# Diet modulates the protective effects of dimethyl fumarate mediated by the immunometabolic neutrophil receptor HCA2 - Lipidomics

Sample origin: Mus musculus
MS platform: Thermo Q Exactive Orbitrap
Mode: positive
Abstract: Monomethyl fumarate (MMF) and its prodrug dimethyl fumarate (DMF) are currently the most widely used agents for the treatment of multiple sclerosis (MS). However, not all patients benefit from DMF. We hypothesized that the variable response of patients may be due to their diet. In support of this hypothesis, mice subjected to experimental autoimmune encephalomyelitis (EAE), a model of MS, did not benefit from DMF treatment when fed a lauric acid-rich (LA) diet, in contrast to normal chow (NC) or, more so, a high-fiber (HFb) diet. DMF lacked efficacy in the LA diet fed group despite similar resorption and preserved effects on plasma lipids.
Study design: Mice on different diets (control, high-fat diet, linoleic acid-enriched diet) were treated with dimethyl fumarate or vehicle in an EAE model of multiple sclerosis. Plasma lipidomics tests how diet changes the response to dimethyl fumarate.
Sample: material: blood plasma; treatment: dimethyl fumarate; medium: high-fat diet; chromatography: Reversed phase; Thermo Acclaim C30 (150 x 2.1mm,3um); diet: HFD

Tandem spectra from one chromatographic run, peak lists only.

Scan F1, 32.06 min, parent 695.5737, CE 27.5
strong (>30%): 69.016 91.950 282.801 297.053 331.313 387.144 472.502 601.636 683.742

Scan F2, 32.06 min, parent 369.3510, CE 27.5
strong (>30%): 91.953 147.118 330.841 369.353
medium (5-30%): 273.830

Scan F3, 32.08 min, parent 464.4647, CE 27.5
strong (>30%): 464.467
medium (5-30%): 91.949 91.954 262.711
weak (<5%): 200.087 203.037

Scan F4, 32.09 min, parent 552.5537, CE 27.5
strong (>30%): 492.497
weak (<5%): 82.921 83.086 91.953 140.063 145.146 193.837 382.879

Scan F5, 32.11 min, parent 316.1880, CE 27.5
strong (>30%): 316.189
weak (<5%): 58.987 99.101 134.014 178.082 212.862 226.978 256.265 282.127 313.739

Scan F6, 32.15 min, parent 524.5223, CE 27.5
strong (>30%): 464.466
weak (<5%): 55.951 61.999 65.014 91.950 91.956 251.903 346.823 506.509 519.712 524.522

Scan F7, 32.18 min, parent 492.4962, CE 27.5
strong (>30%): 492.498
medium (5-30%): 91.953 129.316 252.245 309.527
weak (<5%): 56.598

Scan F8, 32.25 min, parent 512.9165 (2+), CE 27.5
strong (>30%): 78.393 91.949 91.954 97.193 99.921 100.296 122.154 129.907 158.151 172.981 217.078 240.967 375.823 425.847 438.683 472.569

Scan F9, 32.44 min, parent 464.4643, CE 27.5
strong (>30%): 464.467
medium (5-30%): 91.950 371.781
weak (<5%): 367.306

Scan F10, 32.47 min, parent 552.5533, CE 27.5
strong (>30%): 492.498
weak (<5%): 55.037 91.953 108.987 365.134 483.182

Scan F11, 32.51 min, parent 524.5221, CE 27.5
strong (>30%): 464.466
weak (<5%): 91.949 91.954 95.033 98.888 166.036 263.856 520.596

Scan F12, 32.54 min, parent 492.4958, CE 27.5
strong (>30%): 492.498
medium (5-30%): 91.950 242.008 324.167
weak (<5%): 50.965 59.939 62.068

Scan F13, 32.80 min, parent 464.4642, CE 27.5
strong (>30%): 464.466
medium (5-30%): 85.245 91.950 365.999
weak (<5%): 51.607 263.590

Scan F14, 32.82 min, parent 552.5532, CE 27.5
strong (>30%): 492.498
weak (<5%): 79.988 91.952 101.897 150.959 244.225 270.995 351.348 456.084 492.560

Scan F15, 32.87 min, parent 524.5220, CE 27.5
strong (>30%): 464.466
weak (<5%): 91.949 91.954 130.150 151.096 334.417 405.838 464.415

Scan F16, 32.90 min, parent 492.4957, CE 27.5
strong (>30%): 492.498
medium (5-30%): 80.983 83.067 91.950 91.956 169.899 239.895
weak (<5%): 97.940

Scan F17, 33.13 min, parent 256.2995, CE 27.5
strong (>30%): 256.301
weak (<5%): 60.081

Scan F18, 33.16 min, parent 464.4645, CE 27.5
strong (>30%): 464.466
medium (5-30%): 89.007 91.951 290.269
weak (<5%): 69.066 75.912 100.947 278.256 385.993

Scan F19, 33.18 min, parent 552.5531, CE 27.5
strong (>30%): 492.497
medium (5-30%): 91.952
weak (<5%): 74.039 90.983 109.953 186.774 240.972 338.031 358.715 381.706 492.570

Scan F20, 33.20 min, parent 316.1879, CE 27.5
strong (>30%): 316.189
medium (5-30%): 256.264
weak (<5%): 91.953 232.070 275.993

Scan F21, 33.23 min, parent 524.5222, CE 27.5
strong (>30%): 464.466
weak (<5%): 91.949 91.954 127.844 346.826 352.720 360.023 360.839 405.833 464.520

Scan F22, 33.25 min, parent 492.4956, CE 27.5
strong (>30%): 492.497
medium (5-30%): 91.950 320.075 478.220

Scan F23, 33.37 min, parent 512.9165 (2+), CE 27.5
strong (>30%): 75.440 76.678 80.403 80.629 91.950 236.437 240.968 258.130 311.849 470.295

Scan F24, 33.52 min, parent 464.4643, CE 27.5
strong (>30%): 464.466
medium (5-30%): 91.954
weak (<5%): 115.988 199.049 230.065

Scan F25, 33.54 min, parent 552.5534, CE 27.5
strong (>30%): 492.497
weak (<5%): 78.001 91.952 128.134 179.197 223.215 290.327 388.460 462.084

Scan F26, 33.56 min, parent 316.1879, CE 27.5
strong (>30%): 316.189
medium (5-30%): 91.952
weak (<5%): 54.032 63.970 70.946 210.209 256.264 260.128

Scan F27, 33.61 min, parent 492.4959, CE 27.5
strong (>30%): 492.497
medium (5-30%): 91.953
weak (<5%): 61.908 87.914

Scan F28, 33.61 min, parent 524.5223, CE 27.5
strong (>30%): 464.466
weak (<5%): 91.949 91.954 268.221 377.796 464.521 509.286 524.520

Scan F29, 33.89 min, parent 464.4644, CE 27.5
strong (>30%): 464.467
medium (5-30%): 91.951
weak (<5%): 87.123 365.829

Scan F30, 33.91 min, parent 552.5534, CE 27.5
strong (>30%): 492.497
weak (<5%): 58.970 91.950 91.955 131.028 213.933 407.763 476.197 492.558

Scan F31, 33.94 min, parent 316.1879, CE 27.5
strong (>30%): 316.189
medium (5-30%): 91.950 256.263
weak (<5%): 220.143 260.125

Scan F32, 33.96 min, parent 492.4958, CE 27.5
strong (>30%): 492.498
medium (5-30%): 105.932 106.903 110.877 307.194 429.732

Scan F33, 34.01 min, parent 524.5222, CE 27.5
strong (>30%): 464.466
weak (<5%): 72.046 89.065 91.948 91.953 104.974 307.107 470.101

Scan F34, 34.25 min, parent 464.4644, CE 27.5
strong (>30%): 464.466
medium (5-30%): 91.953
weak (<5%): 69.009 151.923 168.833 357.014

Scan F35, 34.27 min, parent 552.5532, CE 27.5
strong (>30%): 492.497
weak (<5%): 70.031 91.953 164.903

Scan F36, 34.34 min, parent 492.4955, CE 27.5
strong (>30%): 492.497
medium (5-30%): 91.951 98.106 150.004 238.806
weak (<5%): 51.977

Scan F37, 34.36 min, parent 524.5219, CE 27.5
strong (>30%): 464.466
weak (<5%): 56.899 91.950 113.876 118.856 162.871 167.820 405.836 446.867 464.521

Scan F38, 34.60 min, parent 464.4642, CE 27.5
strong (>30%): 464.466
medium (5-30%): 91.951
weak (<5%): 151.104 194.195 249.299 420.334

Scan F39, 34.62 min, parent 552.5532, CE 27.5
strong (>30%): 492.498
weak (<5%): 91.953 97.885 130.149 168.214 439.059

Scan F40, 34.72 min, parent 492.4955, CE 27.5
strong (>30%): 492.497
medium (5-30%): 77.095 91.951 160.058 210.966 274.072 303.868 346.823 376.768 392.462

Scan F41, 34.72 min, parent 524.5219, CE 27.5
strong (>30%): 464.466
weak (<5%): 91.953 134.099 370.269 388.069 405.835 464.520 524.519

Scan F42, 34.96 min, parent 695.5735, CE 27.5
strong (>30%): 56.776 57.412 80.770 91.952 103.882 112.378 117.684 118.357 154.360 158.379 201.519 203.370 392.372

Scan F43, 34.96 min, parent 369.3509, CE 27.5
strong (>30%): 50.978 71.099 91.954 160.182 181.902 246.047 369.354

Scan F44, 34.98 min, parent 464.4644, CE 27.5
strong (>30%): 464.466
medium (5-30%): 91.948 91.954
weak (<5%): 52.981 74.002 128.860 175.029

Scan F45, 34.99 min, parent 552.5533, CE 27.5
strong (>30%): 492.498
weak (<5%): 69.071 69.091 91.951 191.974 364.420 468.133 492.441

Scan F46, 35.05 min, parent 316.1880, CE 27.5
strong (>30%): 316.189
weak (<5%): 91.953 167.202 221.815 245.958 256.265 260.128

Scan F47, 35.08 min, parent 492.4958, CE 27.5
strong (>30%): 492.497
medium (5-30%): 91.948 91.953 377.803 383.672
weak (<5%): 207.811

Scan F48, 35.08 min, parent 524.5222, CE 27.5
strong (>30%): 464.466
weak (<5%): 91.952 299.208 332.052 452.222

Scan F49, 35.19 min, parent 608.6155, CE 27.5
strong (>30%): 548.560
weak (<5%): 59.436 60.951 96.271 204.552 548.103

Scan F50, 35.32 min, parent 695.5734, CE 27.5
strong (>30%): 91.949 91.955 283.178 415.905 437.487 642.016

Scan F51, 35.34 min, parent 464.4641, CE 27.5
strong (>30%): 464.466
medium (5-30%): 91.950
weak (<5%): 83.867 91.954 212.096 296.018 410.062

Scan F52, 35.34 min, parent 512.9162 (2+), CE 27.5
strong (>30%): 79.393 91.950 96.827 102.122 137.857 152.621 439.159 565.717 643.126 903.595

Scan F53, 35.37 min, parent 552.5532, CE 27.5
strong (>30%): 492.497
weak (<5%): 91.949 91.954 97.909 140.113 258.867 492.421

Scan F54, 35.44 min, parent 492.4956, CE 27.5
strong (>30%): 492.498
medium (5-30%): 91.953 261.104
weak (<5%): 77.895 162.040 199.898 405.711 421.973

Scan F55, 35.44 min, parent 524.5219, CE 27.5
strong (>30%): 464.466
weak (<5%): 60.948 87.957 91.949 91.954 161.177 346.824 405.838 464.521

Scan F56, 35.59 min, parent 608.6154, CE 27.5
strong (>30%): 548.560
medium (5-30%): 60.951 91.950
weak (<5%): 91.955 94.921 104.131 181.149 353.254

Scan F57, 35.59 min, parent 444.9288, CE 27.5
strong (>30%): 83.067 91.948 91.953 104.993 182.996 208.757 240.968 287.252 306.051 308.872

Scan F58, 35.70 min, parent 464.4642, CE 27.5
strong (>30%): 464.466
medium (5-30%): 91.951
weak (<5%): 54.960 83.995 186.068 306.009 441.890

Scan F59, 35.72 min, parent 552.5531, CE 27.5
strong (>30%): 492.498
weak (<5%): 55.896 56.987 60.061 63.912 91.950 221.757 492.559 512.432

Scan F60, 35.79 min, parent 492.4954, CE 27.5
strong (>30%): 492.498
medium (5-30%): 91.950
weak (<5%): 69.038 441.365

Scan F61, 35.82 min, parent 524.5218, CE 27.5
strong (>30%): 464.466
weak (<5%): 91.948 91.953 220.122 346.824 405.839 423.852 524.517

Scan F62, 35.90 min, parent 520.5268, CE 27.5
strong (>30%): 520.529
medium (5-30%): 69.009 91.951 359.025

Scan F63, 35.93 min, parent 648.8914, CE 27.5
strong (>30%): 80.957 91.950 91.955 126.001 145.118 248.005 609.283
medium (5-30%): 53.895 88.903 183.098
